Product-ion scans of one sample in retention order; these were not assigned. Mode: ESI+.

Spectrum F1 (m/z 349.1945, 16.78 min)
137.0605: 47
146.1180: 63
173.1329: 50
174.8315: 49
177.1602: 56
181.1562: 50
194.1510: 66
199.0597: 100
213.0105: 45
216.0622: 91
230.0827: 66
242.0754: 47
268.7434: 59
278.1326: 47
283.8576: 54
288.1153: 50
290.9668: 50
301.1165: 53
302.8943: 59
305.2091: 54
309.2184: 59
325.2388: 56
327.8030: 45
335.2063: 47
346.2198: 46
347.1499: 56

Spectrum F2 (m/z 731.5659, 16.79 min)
95.0808: 13
109.0263: 11
110.8858: 8
125.1362: 8
152.1478: 12
208.7791: 8
226.2377: 10
244.9918: 8
265.9707: 11
275.1005: 8
297.2402: 8
351.3082: 11
369.2684: 15
370.2729: 12
371.1581: 9
377.2025: 9
377.2667: 100
378.2708: 19
379.2778: 9
379.9140: 14
380.1770: 8
387.2722: 15
389.2688: 8
390.2590: 9
395.2781: 9
413.2891: 20
455.2780: 11
524.8345: 11
549.4836: 9
589.5073: 9
590.5225: 8
638.4908: 9
664.0309: 8
666.4435: 9
676.3554: 12
686.4147: 10

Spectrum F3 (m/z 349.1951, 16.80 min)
71.9805: 57
113.0890: 36
135.0803: 40
142.1564: 40
185.9967: 36
198.0560: 44
200.0665: 42
216.0579: 98
221.8617: 44
224.1949: 51
228.7867: 42
232.7990: 43
240.1564: 61
264.1111: 53
266.2957: 36
287.9197: 53
291.2252: 47
317.2810: 39
326.1407: 37
335.3026: 56
347.2504: 100
347.3654: 38

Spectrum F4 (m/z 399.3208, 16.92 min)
135.1103: 51
181.1589: 69
196.0136: 47
197.9774: 59
231.2042: 49
266.9455: 61
268.2608: 64
283.2544: 44
298.1950: 61
299.1409: 47
322.3738: 55
324.1917: 46
329.2372: 37
344.8399: 47
350.1267: 50
354.1679: 44
357.1435: 40
359.1368: 54
361.1349: 49
365.2617: 62
382.4235: 60
382.7388: 64
383.2802: 94
385.2621: 47
397.2455: 51
397.3194: 100

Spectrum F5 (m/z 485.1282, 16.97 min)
115.0213: 36
122.0983: 35
128.9523: 27
129.9797: 37
140.9679: 34
174.9687: 29
213.0691: 29
218.7719: 27
219.7533: 42
316.8487: 30
334.0347: 39
351.9994: 32
357.3537: 29
370.0479: 27
391.1884: 32
424.2891: 28
426.3003: 29
427.8303: 35
429.1940: 29
440.1610: 31
441.3115: 32
442.3000: 30
445.2448: 40
453.2768: 33
455.6953: 37
465.4337: 33
466.2843: 35
467.1227: 29
481.5743: 29
481.8058: 32
482.2472: 40
482.2966: 100
482.7956: 29
483.0955: 32
483.2863: 95
483.3636: 65

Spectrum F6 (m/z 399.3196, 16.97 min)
114.0819: 69
129.9169: 88
129.9849: 87
169.1601: 81
175.1478: 90
180.1107: 90
222.0102: 69
235.9100: 100
302.1530: 75
318.2780: 87
329.2396: 69
348.3421: 90
355.2218: 67
381.2497: 69
383.2134: 65
395.7205: 83
397.0768: 48
397.3167: 63

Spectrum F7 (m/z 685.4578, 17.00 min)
151.1604: 78
167.0622: 68
170.9952: 69
183.0663: 75
193.1075: 75
205.1092: 92
263.2422: 78
277.0822: 80
299.2587: 66
324.2025: 83
325.2971: 69
331.2336: 75
332.1569: 63
333.1334: 68
334.1487: 53
335.1580: 100
338.2824: 63
352.1065: 93
353.1170: 76
369.2766: 86
370.2740: 64
377.2674: 61
377.3002: 75
378.1667: 59
405.1516: 61
408.1979: 75
417.3851: 66
483.5026: 64
531.4727: 88
591.5112: 64
624.4024: 64
682.5568: 76
683.3318: 61
683.7585: 73

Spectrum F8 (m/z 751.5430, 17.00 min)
186.1382: 81
217.1048: 68
252.1815: 75
265.0536: 76
315.0869: 85
323.1898: 100
357.1527: 59
377.2654: 64
385.2670: 59
565.3817: 61
566.8639: 83
611.2385: 75
657.7853: 69
683.3890: 59
692.8074: 63
712.9689: 64
720.5032: 66
731.9919: 76
747.5496: 61
749.4438: 47
749.4924: 61

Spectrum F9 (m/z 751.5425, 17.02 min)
133.9884: 63
163.0806: 100
226.9450: 56
305.1503: 77
323.1938: 81
363.1653: 89
386.1811: 66
393.3046: 58
394.1972: 63
395.2965: 61
399.2754: 60
403.9860: 58
457.1660: 56
471.2954: 58
503.9186: 56
508.4905: 60
509.2852: 58
542.4203: 56
557.3179: 58
575.2098: 94
638.4647: 76
661.5209: 74
684.3092: 58
685.4395: 66
686.4421: 58
707.5945: 56
722.0093: 92
748.0300: 40

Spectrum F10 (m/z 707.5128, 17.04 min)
108.9682: 59
109.0264: 79
111.1081: 60
125.1407: 72
145.0637: 75
158.9689: 63
172.9549: 69
201.0755: 69
207.2234: 57
225.2211: 57
226.9520: 57
272.1474: 57
294.2079: 63
300.2572: 59
323.2034: 82
352.2079: 63
369.2628: 94
370.2462: 57
371.2647: 56
373.2478: 65
375.2531: 71
390.2788: 75
402.2953: 69
427.2944: 68
439.8553: 75
460.1835: 56
499.1934: 62
560.0500: 62
564.5051: 96
564.5477: 56
601.2206: 76
619.2690: 62
634.0914: 65
639.4049: 71
704.6692: 69
705.4826: 100

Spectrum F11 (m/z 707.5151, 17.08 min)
166.1700: 57
167.0615: 53
173.0777: 55
219.0891: 60
221.0881: 53
251.1796: 56
320.8706: 61
337.1472: 64
352.2409: 56
369.2575: 59
373.2680: 56
375.1021: 56
375.1965: 73
375.2371: 55
378.3315: 53
387.2717: 100
405.2862: 53
419.3293: 53
430.9203: 92
468.5244: 56
469.3347: 55
501.1555: 64
503.2340: 65
527.7010: 57
537.2352: 63
564.8163: 55
565.5170: 59
571.3960: 57
602.4354: 60
628.8439: 99
675.5214: 56
679.2303: 67
685.5215: 69
686.5115: 57
705.1753: 55
705.5163: 75

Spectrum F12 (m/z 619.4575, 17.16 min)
158.9690: 74
205.1715: 91
264.2469: 78
273.1795: 65
298.1677: 81
333.2127: 64
335.2066: 65
370.2694: 83
391.2429: 72
394.8454: 76
396.1912: 64
437.2215: 100
469.2883: 72
483.0161: 62
488.2925: 60
489.3398: 64
531.3754: 62
539.9246: 60
546.1022: 65
563.7066: 67
598.8273: 67
598.9783: 74
600.5721: 83
602.3000: 67
617.4163: 50

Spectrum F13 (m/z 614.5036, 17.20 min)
66.9729: 60
211.0024: 62
217.1068: 65
234.0974: 75
288.0716: 69
303.2202: 57
337.1040: 62
409.1606: 51
426.1517: 68
434.3712: 55
458.1238: 57
515.3712: 57
546.1440: 68
555.6409: 80
574.9948: 55
597.4560: 100
598.4521: 60
608.4211: 55

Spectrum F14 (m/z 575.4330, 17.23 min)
129.9824: 59
173.0773: 100
220.0154: 55
241.2029: 73
289.0924: 57
303.8199: 69
304.9692: 59
333.1070: 51
353.0711: 52
353.6772: 51
362.0847: 64
362.9259: 49
386.4075: 57
408.0882: 61
417.3189: 51
425.3013: 60
431.7987: 51
438.7497: 95
449.2044: 61
464.9347: 51
490.0749: 52
508.4495: 53
526.1347: 51
532.3801: 51
535.2403: 53
535.9404: 63
540.3497: 60
540.8356: 61
548.7327: 57
548.9379: 55
570.1582: 51
571.9678: 63
573.3418: 52
573.3993: 84
573.4913: 49

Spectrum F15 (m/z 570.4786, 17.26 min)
102.0990: 57
133.0818: 44
175.0890: 50
215.1124: 61
226.9472: 55
258.9957: 50
271.2544: 50
280.1570: 42
294.9347: 61
305.1632: 71
309.1956: 49
437.2784: 43
442.3831: 39
493.3308: 42
505.3521: 44
512.0630: 57
537.1932: 58
540.4456: 60
550.0471: 46
553.4393: 83
554.4248: 55
567.2437: 100
568.3642: 44

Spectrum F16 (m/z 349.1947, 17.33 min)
116.0416: 31
122.0784: 29
146.0965: 37
199.0656: 28
212.0707: 31
214.9556: 27
216.0620: 100
230.0780: 47
233.0298: 32
235.0821: 37
242.0788: 26
275.8210: 28
294.2833: 27
305.9923: 30
324.7047: 31
329.2356: 30
334.1835: 27
338.9485: 28
347.1767: 64
347.2605: 34

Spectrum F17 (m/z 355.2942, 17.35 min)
117.1504: 24
120.0854: 31
125.1363: 29
140.0876: 28
210.0956: 28
212.0735: 37
213.9325: 41
216.9766: 32
217.0733: 27
242.0787: 31
251.1643: 29
260.2792: 31
266.8676: 24
266.9864: 22
286.0113: 25
312.2875: 31
313.1322: 34
315.1633: 28
352.1946: 54
353.1926: 100

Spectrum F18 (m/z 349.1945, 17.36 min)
107.9650: 33
142.0615: 41
150.0464: 52
189.9643: 40
199.0607: 89
213.0746: 38
216.0624: 100
234.0608: 35
238.1005: 46
243.9340: 41
248.7665: 41
256.0867: 47
257.2410: 32
288.1526: 39
289.2788: 46
329.3040: 36
342.9835: 41
343.2563: 33
343.4223: 44
345.0212: 50
347.1829: 78
347.3430: 41

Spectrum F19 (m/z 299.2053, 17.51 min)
128.9613: 84
169.8441: 100
185.8884: 72
196.1868: 61
232.1043: 59
237.2355: 62
239.1621: 95
242.1192: 67
255.2247: 75
256.0839: 75
256.2304: 89
261.1859: 62
263.2421: 66
266.9980: 57
272.2914: 75
279.1531: 74
282.2792: 61
295.0796: 69
297.0144: 61
297.2443: 69

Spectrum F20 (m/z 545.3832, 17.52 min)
140.0666: 54
184.8884: 57
185.8938: 67
193.0825: 70
207.9981: 50
270.9738: 50
296.2089: 51
302.9110: 100
304.9212: 61
360.7574: 81
377.3145: 59
392.2952: 90
407.3336: 59
443.5287: 50
444.3213: 56
457.1792: 63
459.0195: 54
489.1071: 54
501.3351: 44
502.3272: 50
526.0446: 53
526.8071: 67
543.3909: 36
543.4458: 67

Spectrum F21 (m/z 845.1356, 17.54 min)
184.8856: 63
217.1025: 74
218.9337: 100
226.9522: 54
234.8961: 68
252.1181: 82
299.1924: 72
300.2025: 70
311.2441: 79
322.9356: 74
351.0366: 74
351.2044: 68
352.2607: 70
355.2693: 72
383.2263: 82
427.2828: 70
435.1640: 46
439.2176: 63
441.2889: 65
474.1821: 70
483.4016: 79
553.2842: 61
555.2681: 75
555.3163: 70
570.8604: 63
625.4716: 77
639.1442: 70
650.8761: 90
673.9468: 61
714.8242: 63
779.4050: 63
841.6359: 72
843.6305: 63

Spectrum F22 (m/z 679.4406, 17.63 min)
168.9504: 75
220.1812: 53
263.1193: 47
281.0417: 49
283.0438: 44
298.2504: 51
329.7921: 40
348.9068: 47
364.7222: 43
366.2518: 46
377.3269: 47
396.1123: 49
401.2211: 60
416.4459: 61
425.3800: 45
426.7275: 40
483.1389: 40
513.3990: 40
515.4304: 45
533.3412: 56
536.8909: 47
545.0474: 56
575.1099: 43
601.8024: 49
609.1828: 62
610.8197: 40
619.4086: 46
626.5820: 45
632.2093: 46
634.9145: 43
641.2491: 40
649.8152: 44
676.0894: 46
676.5999: 52
677.3597: 44
677.4452: 100

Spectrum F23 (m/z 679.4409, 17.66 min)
146.1227: 41
147.1161: 47
200.9463: 35
219.1785: 47
220.1756: 40
224.8784: 47
226.9497: 34
241.1573: 31
247.9297: 46
252.8679: 32
277.1817: 41
294.3282: 36
311.9472: 33
323.1900: 34
330.2554: 34
337.1451: 31
386.2953: 39
400.1517: 31
401.2513: 39
401.9373: 37
441.0555: 32
497.3157: 31
517.2583: 33
526.3373: 34
547.3135: 33
553.9594: 38
611.1060: 42
623.3588: 31
630.1501: 32
642.9396: 35
658.6741: 34
670.5779: 34
676.6630: 52
676.9219: 34
677.3862: 60
677.4398: 100

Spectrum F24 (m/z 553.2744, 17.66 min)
162.1165: 55
169.1111: 66
314.2186: 51
321.6533: 57
399.8014: 59
419.1793: 100
448.6703: 51
449.1595: 59
487.0015: 53
492.7988: 50
525.4291: 54
538.5117: 47
550.5170: 71
550.6308: 53
551.4887: 74
551.6430: 47

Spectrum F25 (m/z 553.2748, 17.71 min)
122.9154: 37
129.9961: 38
212.9468: 46
217.1057: 38
223.8821: 37
237.2046: 44
247.1964: 34
255.9371: 35
265.9580: 44
285.1335: 35
287.0962: 34
297.2405: 40
320.2726: 36
338.0512: 48
349.9185: 50
364.3077: 37
391.1209: 34
405.1709: 41
419.1908: 100
455.3146: 35
482.3009: 60
513.0786: 53
516.4924: 38
519.3641: 43
520.8121: 37
527.4463: 40
534.5596: 42
548.0048: 34
550.4177: 41
550.4504: 36
550.6170: 66
550.7213: 42
551.3660: 69
551.6395: 26

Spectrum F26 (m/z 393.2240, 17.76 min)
136.9603: 75
137.0814: 75
157.1048: 98
161.1367: 67
180.1048: 87
221.1800: 77
225.1582: 71
227.1396: 67
235.1336: 83
250.1777: 69
251.1798: 100
282.8223: 69
317.2819: 69
370.0354: 100
375.2952: 71
375.3222: 83
376.3021: 69
391.2503: 87

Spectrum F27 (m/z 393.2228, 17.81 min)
192.1378: 84
195.1174: 48
197.1553: 51
227.1371: 53
249.1123: 60
249.1641: 57
250.1815: 63
299.0898: 67
325.2087: 100
330.2080: 49
337.1373: 53
350.3098: 57
369.0874: 47
379.3245: 47
391.2813: 53

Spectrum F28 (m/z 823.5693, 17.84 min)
128.9589: 54
217.1115: 57
218.1009: 64
235.8975: 64
241.1692: 60
325.2051: 61
327.2343: 66
376.3375: 76
379.2903: 63
380.2783: 72
389.2574: 55
467.3329: 52
469.3273: 55
469.3616: 81
483.8913: 54
487.3474: 100
505.3403: 57
538.2703: 90
686.3098: 54
789.4491: 58
799.9466: 55
801.7715: 57
820.4654: 61
820.7087: 37
821.4455: 36
821.5330: 39

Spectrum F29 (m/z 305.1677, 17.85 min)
53.9578: 13
56.0300: 14
79.0685: 10
150.9769: 8
167.9663: 10
201.9461: 9
210.0152: 10
216.1627: 9
223.0048: 9
223.0880: 8
253.0639: 11
276.3139: 8
280.9084: 8
288.1159: 9
297.7009: 8
302.9169: 11
303.1554: 12
303.1912: 10
303.2290: 100
303.3039: 8

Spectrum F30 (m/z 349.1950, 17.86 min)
136.0213: 47
155.8007: 75
161.0714: 44
186.0476: 52
196.0781: 58
196.1115: 45
198.0590: 42
199.0642: 43
212.0883: 44
216.0648: 100
222.7819: 40
227.0832: 43
230.0837: 48
247.7759: 43
273.2523: 75
279.1332: 45
292.1297: 56
298.1612: 45
312.2668: 51
327.2203: 57
333.2422: 52
335.4075: 49
336.9109: 69
339.9205: 51
347.1433: 40
347.1833: 53
347.2212: 44

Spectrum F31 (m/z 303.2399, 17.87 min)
56.0405: 49
95.0754: 42
114.0820: 36
114.9531: 39
123.8442: 40
165.1436: 47
179.1879: 46
183.0880: 39
196.2511: 40
205.1407: 36
208.1017: 43
223.0496: 42
238.9402: 38
243.9346: 49
248.1743: 41
248.7722: 34
253.3049: 37
263.1520: 36
285.0502: 37
286.1332: 38
298.9456: 38
300.1340: 37
301.1432: 100
301.2144: 34

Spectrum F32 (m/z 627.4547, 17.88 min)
116.9935: 6
158.9568: 5
166.1272: 5
256.1893: 5
259.1317: 5
273.9505: 5
279.1502: 4
292.2253: 4
303.2418: 5
314.2857: 5
320.2734: 5
325.1251: 6
325.2114: 100
326.2138: 25
326.2961: 4
340.3580: 13
343.2254: 5
344.1724: 4
344.2349: 4
345.2357: 5
349.2346: 5
351.1544: 8
351.2161: 5
372.3029: 6
379.4103: 5
415.2291: 5
429.2151: 4
450.2949: 5
457.3118: 6
490.8920: 5
494.6740: 5
517.3535: 7
553.0838: 5
567.4757: 4
624.6390: 5
625.3827: 4

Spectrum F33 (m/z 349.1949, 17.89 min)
87.0380: 37
112.1199: 38
171.7875: 38
172.1346: 39
179.0414: 40
198.0522: 26
199.0647: 38
210.0875: 32
212.0769: 30
214.0866: 37
216.0670: 100
238.0818: 26
240.0984: 38
252.0950: 27
258.0211: 38
258.1586: 32
266.1275: 30
267.0927: 44
280.1320: 35
287.1205: 33
293.1466: 44
313.1577: 32
327.2279: 36
347.1400: 57
347.1996: 34
347.2397: 26
347.3922: 30

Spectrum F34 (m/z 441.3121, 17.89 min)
83.0481: 49
89.0925: 47
119.0172: 47
132.0879: 47
164.9288: 47
165.0899: 50
209.1162: 51
213.0723: 58
215.8499: 62
239.0787: 62
241.0894: 47
248.0865: 49
287.2318: 72
293.1378: 68
298.1641: 63
315.1578: 53
376.1570: 47
383.3165: 57
385.8809: 78
421.3581: 50
422.3532: 54
423.3390: 72
438.2470: 81
438.3011: 82
438.3553: 51
438.4220: 63
439.1575: 54
439.2459: 61
439.2964: 100
439.3769: 59
439.4269: 66

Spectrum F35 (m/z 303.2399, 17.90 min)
87.9764: 23
95.1084: 23
136.9212: 25
141.1241: 23
149.8567: 22
153.0285: 33
167.1086: 28
184.1839: 22
194.9762: 26
201.9435: 22
211.1100: 24
218.1221: 24
231.2201: 23
237.0550: 30
241.1079: 22
247.0468: 28
267.1544: 25
276.0067: 28
286.9823: 25
301.1400: 100
301.7084: 23

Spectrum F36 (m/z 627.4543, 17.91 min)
100.0108: 7
125.9439: 7
135.0113: 7
135.1130: 7
202.1585: 7
209.7559: 7
210.0500: 7
217.0945: 15
250.2511: 7
271.2578: 7
279.1768: 8
294.1781: 6
297.9314: 6
303.2245: 7
311.2945: 7
312.3059: 10
320.1844: 7
325.2117: 100
325.7032: 7
326.2131: 45
328.1070: 7
329.2183: 6
335.1491: 7
335.2111: 6
340.3577: 7
341.1550: 7
341.3201: 8
341.3727: 8
343.8106: 6
344.2280: 6
351.1571: 8
471.2361: 7
572.7507: 7
619.3948: 7
624.6377: 23
625.6271: 11

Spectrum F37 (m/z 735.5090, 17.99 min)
153.1290: 88
165.1278: 86
197.0013: 75
226.9419: 69
265.9612: 69
306.8911: 71
306.9154: 76
315.1570: 75
325.2606: 94
338.1938: 80
380.9966: 100
440.0142: 90
447.2664: 75
452.3274: 98
456.3222: 69
461.1873: 57
587.5715: 75
683.5698: 73
689.4520: 80
731.8504: 71
732.4751: 73
733.5499: 78

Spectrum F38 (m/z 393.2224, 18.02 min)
97.0985: 25
143.0885: 19
149.0149: 23
161.0540: 23
165.0158: 27
172.1111: 21
178.1158: 22
211.1129: 24
220.1609: 25
223.0585: 23
223.1477: 28
228.1495: 25
250.1787: 21
253.9896: 19
263.8046: 22
271.2003: 22
299.2624: 26
308.9770: 24
325.2097: 100
326.2057: 23
334.9633: 23
337.1233: 24
337.1643: 38
349.2830: 24
358.3727: 19
359.2964: 20
359.9720: 20
362.0519: 25
368.9044: 27
375.3391: 23
376.3045: 19
390.2801: 22
390.3154: 21
391.0119: 15
391.2805: 54
391.3875: 24

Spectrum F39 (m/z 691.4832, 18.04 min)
126.8996: 48
186.1222: 47
193.1161: 51
217.1006: 71
221.1308: 46
236.9879: 44
247.0815: 43
265.9640: 42
270.9744: 44
282.2850: 63
325.2152: 47
337.1894: 45
349.1755: 48
351.2613: 44
379.3022: 43
390.1782: 49
408.8021: 44
410.3044: 47
411.7853: 42
462.2072: 51
464.1390: 45
469.9283: 47
493.1927: 43
546.8115: 43
549.4879: 87
550.4813: 42
551.5128: 73
551.8120: 49
571.6325: 67
621.4033: 52
630.5507: 47
647.4600: 42
657.7048: 42
659.4925: 42
688.4446: 82
689.4568: 100

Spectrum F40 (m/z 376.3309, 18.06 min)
73.0619: 52
117.9597: 59
135.1197: 53
173.0389: 75
177.1367: 57
199.1471: 100
216.2708: 52
217.0817: 55
217.1175: 64
239.0536: 56
242.2213: 68
276.2840: 65
297.2647: 51
308.8854: 72
309.8166: 61
310.2090: 55
313.8301: 64
316.2818: 83
317.9867: 53
319.7708: 56
324.3104: 55
327.1768: 67
327.6631: 57
333.3183: 52
338.1063: 61
338.1502: 61
338.8533: 55
354.1421: 59
357.2350: 60
372.3791: 51
373.2783: 65
374.1748: 56
374.3070: 85

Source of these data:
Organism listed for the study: Microbial and fungal isolates from lichen
Acquired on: maXis
Material: agar culture extract
Study: Lichen isolates
Accession: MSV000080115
